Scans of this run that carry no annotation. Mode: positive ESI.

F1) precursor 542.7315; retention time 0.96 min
122.9246, 1.00
206.8862, 0.60
290.8472, 0.18

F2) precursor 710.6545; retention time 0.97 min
122.9247, 1.00
206.8862, 0.56
290.8472, 0.52

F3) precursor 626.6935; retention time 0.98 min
122.9247, 1.00
206.8862, 0.55
290.8472, 0.38

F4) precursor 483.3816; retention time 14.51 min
483.3822, 1.00
148.9976, 0.12
123.0417, 0.07
467.6617, 0.05

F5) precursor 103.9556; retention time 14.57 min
87.0443, 1.00
86.0603, 0.21
86.0967, 0.07
80.9397, 0.05

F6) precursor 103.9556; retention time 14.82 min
87.0442, 1.00
86.0601, 0.17
91.2764, 0.07
90.1923, 0.07
97.5016, 0.07

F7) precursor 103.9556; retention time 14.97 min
87.0442, 1.00
86.0599, 0.21
73.1800, 0.06

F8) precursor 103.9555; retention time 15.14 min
87.0443, 1.00
86.0602, 0.14
72.6152, 0.07

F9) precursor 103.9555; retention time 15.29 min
87.0443, 1.00
80.9399, 0.14
86.0602, 0.12
103.9558, 0.11
98.9504, 0.10

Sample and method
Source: Solanum lycopersicum
Acquired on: Q Exactive
Method: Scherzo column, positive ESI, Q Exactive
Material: Core
Extract: methanol-water (1:1)
Project: Tomato Endophyte Positive Mode
MassIVE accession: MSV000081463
